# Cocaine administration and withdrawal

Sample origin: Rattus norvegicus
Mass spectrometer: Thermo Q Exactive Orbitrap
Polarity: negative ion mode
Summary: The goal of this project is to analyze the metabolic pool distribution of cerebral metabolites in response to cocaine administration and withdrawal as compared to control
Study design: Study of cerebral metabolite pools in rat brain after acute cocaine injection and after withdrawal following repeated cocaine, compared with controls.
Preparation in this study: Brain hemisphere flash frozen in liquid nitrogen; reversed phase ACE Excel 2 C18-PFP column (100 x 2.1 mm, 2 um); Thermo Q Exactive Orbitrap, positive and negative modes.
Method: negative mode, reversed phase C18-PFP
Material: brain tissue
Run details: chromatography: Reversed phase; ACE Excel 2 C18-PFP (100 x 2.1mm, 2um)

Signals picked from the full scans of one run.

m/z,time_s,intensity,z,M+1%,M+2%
527.2,47,7.7e3,-,-,-
414.2,47,7.4e3,-,-,-
528.0,47,6.8e3,-,-,-
251.1,47,6.8e3,-,-,-
545.3,47,6.4e3,-,-,-
305.1,47,1.3e4,-,-,-
351.1,47,1.2e4,1,15,-
860.0,47,8.4e3,1,28,-
413.7,47,8.3e3,-,-,-
771.1,48,1.8e4,1,26,-
299.1,48,1.2e4,1,34,-
239.2,48,9.9e3,-,-,-
441.1,48,7.1e3,-,-,-
217.2,48,6.9e3,-,-,-
194.1,48,6.2e3,-,-,-
335.2,48,3.1e4,-,-,-
601.1,48,2.2e4,1,20,-
485.0,48,1.9e4,-,-,-
424.3,48,1.1e4,-,-,-
840.1,48,5.5e3,1,36,-
383.2,49,3.8e4,1,13,-
425.0,49,3.4e4,-,-,-
256.2,49,2.4e4,-,-,-
549.1,49,1.8e4,1,47,-
443.0,49,1.6e4,-,-,-
756.1,49,1.4e4,-,-,-
844.9,49,1.2e4,-,-,-
564.9,49,7.8e3,1,30,-
113.0,49,7.1e3,-,-,-
760.1,49,6.6e3,1,31,-
85.0,49,6.3e3,-,-,-
541.2,49,6.1e3,-,-,-
892.9,49,2.5e4,1,27,13
201.1,49,1.2e4,-,-,-
181.1,49,1.2e4,-,-,-
705.1,49,8.0e3,-,-,-
701.2,49,7.2e3,-,-,-
321.2,49,7.0e3,-,-,-
292.2,50,1.2e4,1,23,-
325.1,50,9.4e3,1,15,30
236.1,50,1.5e4,1,18,-
647.0,50,9.7e3,-,-,-
238.1,50,5.9e3,-,-,-
206.0,51,1.3e4,1,19,-
970.2,51,1.1e4,1,59,-
215.1,51,5.7e3,-,-,-
781.9,51,1.1e4,1,31,16
763.2,52,2.1e4,1,26,11
359.2,52,1.9e4,1,18,-
820.1,52,1.0e4,1,36,-
768.1,52,8.3e3,1,52,18
545.2,52,7.9e3,-,-,-
276.1,52,7.8e3,-,-,-
235.1,52,2.1e4,-,-,-
839.2,52,1.0e4,1,55,-
332.1,52,5.6e3,-,-,-
262.1,53,1.7e4,-,-,-
387.0,53,1.3e4,1,24,-
245.2,53,8.1e3,-,-,-
142.1,53,6.1e3,-,-,-
382.1,53,2.3e4,1,19,-
172.1,53,2.1e4,-,-,-
838.2,53,1.0e4,-,-,-
567.1,53,7.8e3,-,-,-
108.0,53,6.2e3,-,-,-
228.1,53,6.1e3,-,-,-
248.1,53,6.0e3,-,-,-
233.0,54,1.2e4,-,-,-
237.1,54,7.7e3,-,-,-
208.1,54,7.5e3,-,-,-
343.2,54,6.0e3,1,25,-
389.1,54,6.0e3,-,-,-
422.3,54,5.6e3,-,-,-
318.1,54,1.1e4,1,23,-
831.1,54,8.3e3,-,-,-
519.2,54,5.8e3,1,32,-
321.1,54,5.6e3,1,22,-
734.3,55,8.7e3,1,43,21
199.1,55,6.8e3,-,-,-
647.0,55,6.3e3,1,28,-
222.1,55,5.7e3,-,-,-
587.1,56,7.4e3,-,-,-
606.1,56,6.2e3,-,-,-
346.2,56,6.2e3,-,-,-
867.1,56,2.7e4,1,40,12
862.1,56,2.3e4,1,45,8
190.1,56,1.7e4,-,-,-
265.1,56,8.9e3,1,22,-
201.1,57,3.7e4,1,11,-
480.1,57,1.5e4,1,18,-
949.1,57,1.3e4,1,34,24
288.2,57,8.4e3,-,-,-
200.2,57,5.6e3,-,-,-
589.0,58,2.6e4,-,-,-
971.2,58,1.3e4,1,53,12
187.1,58,1.1e4,1,19,-
542.2,58,9.6e3,1,34,-
205.0,58,7.7e3,-,-,-
160.1,58,7.3e3,-,-,-
366.1,58,2.6e4,1,25,4
226.1,58,1.0e4,-,-,-
611.0,58,6.3e3,-,-,-
128.1,58,5.6e3,-,-,-
372.1,59,2.1e4,1,16,7
193.1,59,7.9e3,-,-,-
243.1,59,3.8e4,1,15,26
363.0,60,3.5e4,1,14,-
111.0,60,3.0e4,-,-,-
413.2,60,2.0e4,-,-,-
342.2,60,5.5e3,-,-,-
192.0,60,2.1e4,-,-,-
147.1,60,5.5e3,-,-,-
249.1,61,6.2e3,-,-,-
865.0,61,6.1e3,1,36,-
577.2,61,6.0e3,-,-,-
925.2,62,2.2e4,1,44,14
259.2,62,1.3e4,1,11,-
767.0,62,1.1e4,1,39,-
230.1,62,1.0e4,1,25,-
196.1,62,9.7e3,-,-,-
926.2,62,8.8e3,1,34,18
215.2,62,6.6e3,-,-,-
262.1,62,5.8e3,-,-,-
377.2,62,3.8e4,1,9,-
978.1,62,2.8e4,-,-,-
791.3,62,1.5e4,-,-,-
631.1,62,1.2e4,-,-,-
918.3,62,1.0e4,1,37,4
303.1,62,7.5e3,-,-,-
975.3,62,7.4e3,-,-,-
302.4,62,7.0e3,-,-,-
299.3,62,5.7e3,-,-,-
376.2,62,5.7e3,-,-,-
405.1,62,3.9e4,1,22,11
245.1,62,2.5e4,1,14,-
394.1,62,1.2e4,1,28,-
154.1,62,1.0e4,-,-,-
628.1,62,6.5e3,-,-,-
121.0,63,2.5e4,-,-,-
253.1,63,2.5e4,-,-,-
271.1,63,1.2e4,-,-,-
337.1,63,8.0e3,-,-,-
447.1,63,5.5e3,1,16,-
976.1,63,2.6e4,1,46,-
402.2,63,1.6e4,1,23,-
358.1,63,1.1e4,-,-,-
145.0,63,9.0e3,-,-,-
359.1,63,7.1e3,1,34,19
533.2,63,5.9e3,1,19,-
242.1,64,1.2e4,-,-,-
254.1,65,2.2e4,-,-,-
362.1,65,1.0e4,-,-,-
849.0,66,7.1e3,-,-,-
299.1,67,3.1e4,1,15,4
865.0,67,6.1e3,-,-,-
168.1,68,9.8e3,-,-,-
286.1,68,6.6e3,1,19,-
276.1,68,1.7e4,-,-,-
355.2,68,8.0e3,1,14,-
553.0,68,6.3e3,1,31,-
322.2,68,6.1e3,1,25,12
577.3,69,1.7e4,1,23,-
542.2,69,6.9e3,1,44,-
233.0,69,9.6e3,1,19,-
361.1,70,1.0e4,1,38,-
494.1,70,2.8e4,-,-,-
359.1,70,1.1e4,-,-,-
929.1,70,7.6e3,1,51,-
464.2,70,5.5e3,1,17,-
494.8,71,1.7e4,1,19,-
216.1,71,1.1e4,1,18,19
358.1,72,1.7e4,-,-,-
180.1,72,1.1e4,-,-,-
544.2,74,6.8e3,-,-,-
191.1,74,1.2e4,-,-,-
236.1,74,1.2e4,-,-,-
235.0,74,6.5e3,-,-,-
206.1,75,1.7e4,1,17,-
277.1,75,1.2e4,-,-,-
466.0,75,1.2e4,1,19,-
485.0,76,5.7e3,1,39,-
461.2,77,1.4e4,1,15,8
230.2,77,7.9e3,-,-,-
396.3,77,6.9e3,1,26,-
335.1,78,1.3e4,1,28,-
575.2,78,2.6e4,1,16,-
215.1,78,6.5e3,-,-,-
398.2,79,2.5e4,-,-,-
337.1,79,8.0e3,-,-,-
137.0,79,6.1e3,-,-,-
273.1,79,1.6e4,-,-,-
588.4,79,1.1e4,1,31,-
582.3,79,8.8e3,1,26,-
499.3,79,7.9e3,1,36,-
491.2,79,6.4e3,-,-,-
473.0,80,1.0e4,1,19,-
370.2,80,1.0e4,1,39,23
192.0,80,7.3e3,1,19,-
656.2,80,3.6e4,1,35,-
385.2,80,2.7e4,1,16,-
738.8,80,1.1e4,-,-,-
515.0,80,1.0e4,1,22,-
329.1,81,3.2e4,1,13,-
883.7,81,1.9e4,-,-,-
360.2,81,7.1e3,1,29,-
623.1,81,7.0e3,1,18,-
902.4,81,6.4e3,1,27,-
188.1,81,3.4e4,1,10,-
581.3,81,1.2e4,-,-,-
224.2,81,8.7e3,-,-,-
841.2,81,7.1e3,1,68,-
857.9,81,6.6e3,-,-,-
788.3,81,6.0e3,1,30,-
101.1,81,5.7e3,-,-,-
148.1,81,5.7e3,-,-,-
401.3,81,2.6e4,1,34,-
116.1,81,2.0e4,1,12,-
556.3,81,1.5e4,-,-,-
957.7,81,1.2e4,-,-,-
545.4,81,7.3e3,-,-,-
362.2,81,6.9e3,-,-,-
274.1,82,2.2e4,-,-,-
661.9,82,1.9e4,-,-,-
358.2,82,1.2e4,-,-,-
922.3,82,8.7e3,1,19,-
653.3,82,6.3e3,1,16,-
260.1,83,1.0e4,1,19,-
546.2,83,5.8e3,-,-,-
289.1,83,8.6e3,-,-,-
149.1,83,7.9e3,-,-,-
399.0,83,6.9e3,-,-,-
578.3,83,6.2e3,-,-,-
525.1,83,5.5e3,-,-,-
155.1,84,1.9e4,1,12,-
341.1,84,8.9e3,-,-,-
190.0,84,7.6e3,-,-,-
281.2,84,7.5e3,-,-,-
422.7,84,7.3e3,-,-,-
472.2,84,6.6e3,-,-,-
423.0,84,3.3e4,1,44,10
329.2,84,2.4e4,1,14,-
386.3,84,2.3e4,1,25,-
370.2,84,7.4e3,-,-,-
417.1,84,7.3e3,-,-,-
462.0,84,3.7e4,1,31,10
554.0,84,3.3e4,1,33,6
461.3,84,1.6e4,-,-,-
298.1,84,7.6e3,1,34,-
173.1,84,5.7e3,-,-,-
197.1,84,5.6e3,-,-,-
381.2,85,2.8e4,1,30,-
404.1,85,1.1e4,-,-,-
722.9,85,6.5e3,-,-,-
228.1,85,6.0e3,-,-,-
528.9,85,1.7e4,1,33,-
146.1,85,1.6e4,-,-,-
88.0,85,9.3e3,-,-,-
459.2,85,6.0e3,1,37,-
116.1,85,5.8e3,-,-,-
380.2,86,1.2e4,-,-,-
476.1,86,2.7e4,1,27,-
489.6,86,6.2e3,-,-,-
125.1,86,5.9e3,-,-,-
204.0,87,3.3e4,1,15,-
454.2,87,2.1e4,1,21,-
422.2,87,1.0e4,1,21,-
160.1,87,9.0e3,-,-,-
290.1,87,8.6e3,1,17,-
351.1,87,6.4e3,-,-,-
317.1,87,8.9e3,-,-,-
400.2,87,8.8e3,1,27,-
494.9,88,1.4e4,1,17,18
236.1,88,1.2e4,1,22,-
224.1,88,9.6e3,-,-,-
272.2,88,9.0e3,-,-,-
118.0,88,6.6e3,-,-,-
482.1,88,6.1e3,-,-,-
394.1,88,1.1e4,-,-,-
453.2,88,1.0e4,-,-,-
244.2,88,9.3e3,-,-,-
167.1,89,2.9e4,1,19,-
243.1,89,2.5e4,-,-,-
440.2,89,1.5e4,-,-,-
549.3,89,6.0e3,1,43,-
221.1,89,2.9e4,-,-,-
465.2,89,1.6e4,1,30,-
540.9,89,1.5e4,1,22,-
256.2,89,1.3e4,-,-,-
219.1,89,9.2e3,-,-,-
628.9,89,6.4e3,-,-,-
649.6,89,5.8e3,-,-,-
324.2,89,2.5e4,1,17,11
350.1,89,2.4e4,-,-,-
438.1,89,6.3e3,-,-,-
848.8,89,6.1e3,-,-,-
622.0,90,2.9e4,1,25,11
206.0,90,2.2e4,1,14,-
302.1,90,9.1e3,-,-,-
475.2,90,8.8e3,-,-,-
301.2,90,8.1e3,-,-,-
419.2,90,7.4e3,-,-,-
274.1,90,1.9e4,-,-,-
259.2,90,1.2e4,-,-,-
700.1,90,1.1e4,1,40,-
838.4,90,9.6e3,-,-,-
229.2,90,8.0e3,1,25,-
299.1,90,6.0e3,1,33,-
257.1,91,2.7e4,1,21,-
680.0,91,1.7e4,1,64,30
476.1,91,1.2e4,1,25,-
755.8,91,1.2e4,1,24,18
228.1,91,9.4e3,-,-,-
620.1,91,8.5e3,1,44,-
627.1,91,8.0e3,-,-,-
305.1,91,6.8e3,-,-,-
662.9,91,6.3e3,-,-,-
214.1,91,5.6e3,-,-,-
736.0,91,2.6e4,1,29,-
503.1,91,1.3e4,1,30,-
973.0,91,1.1e4,1,31,-
111.0,91,9.2e3,-,-,-
629.2,91,8.2e3,1,42,-
835.1,92,2.5e4,1,26,10
567.3,92,2.2e4,1,32,-
542.8,92,3.1e4,1,27,-
330.1,92,2.7e4,1,16,-
597.9,92,1.5e4,-,-,-
712.1,92,7.4e3,-,-,-
824.8,92,6.8e3,-,-,-
208.0,93,1.5e4,-,-,-
720.2,93,6.3e3,-,-,-
420.2,93,1.8e4,-,-,-
550.8,93,6.9e3,-,-,-
964.8,93,5.5e3,1,78,-
859.0,94,1.9e4,1,40,-
713.0,94,9.0e3,-,-,-
229.1,94,8.5e3,-,-,-
634.0,94,5.6e3,-,-,-
264.1,94,5.5e3,-,-,-
372.1,94,3.0e4,1,20,-
761.1,94,2.8e4,1,44,-
753.0,94,1.9e4,1,43,-
663.9,94,1.8e4,1,38,-
591.2,94,1.7e4,1,54,22
393.2,94,1.2e4,-,-,-
478.0,94,7.0e3,-,-,-
369.2,94,3.3e4,1,17,-
946.0,94,1.7e4,1,36,-
378.2,94,1.3e4,1,19,-
253.2,94,6.5e3,-,-,-
971.1,94,6.3e3,1,86,-
750.0,94,6.2e3,-,-,-
259.2,95,2.7e4,1,11,-
284.2,95,2.2e4,1,20,-
934.8,95,1.4e4,-,-,-
126.1,95,1.3e4,-,-,-
663.0,95,1.1e4,-,-,-
825.0,95,1.1e4,1,40,-
364.2,95,7.1e3,-,-,-
977.7,95,3.2e4,1,51,26
694.9,95,3.0e4,1,39,-
768.9,95,1.8e4,-,-,-
330.1,95,1.3e4,-,-,-
587.2,95,8.2e3,1,45,-
882.1,95,6.3e3,1,50,-
288.2,95,5.7e3,-,-,-
316.1,96,1.9e4,-,-,-
896.0,96,1.2e4,1,64,-
315.2,96,9.8e3,-,-,-
240.1,96,6.7e3,-,-,-
134.1,96,6.5e3,-,-,-
881.4,96,6.2e3,-,-,-
666.0,96,6.2e3,-,-,-
949.1,96,6.0e3,1,44,-
805.3,96,5.8e3,-,-,-
383.2,96,2.3e4,-,-,-
228.1,96,1.3e4,-,-,-
435.1,96,9.5e3,-,-,-
434.1,96,6.4e3,-,-,-
251.1,97,2.4e4,1,19,-
393.1,97,1.5e4,-,-,-
419.2,97,1.1e4,-,-,-
245.1,97,1.0e4,1,24,-
325.1,97,9.8e3,-,-,-
452.2,97,8.8e3,-,-,-
137.0,97,8.5e3,-,-,-
162.1,97,8.3e3,1,19,-
158.1,97,8.3e3,-,-,-
445.2,97,5.9e3,-,-,-
590.0,98,1.4e4,-,-,-
542.2,98,1.4e4,1,33,16
436.2,98,9.7e3,-,-,-
454.2,98,7.2e3,-,-,-
619.2,98,1.9e4,1,57,15
549.1,98,9.4e3,-,-,-
677.2,98,7.8e3,1,37,-
244.2,98,6.9e3,-,-,-
442.2,98,6.0e3,-,-,-
589.1,98,5.9e3,-,-,-
386.2,98,5.6e3,-,-,-
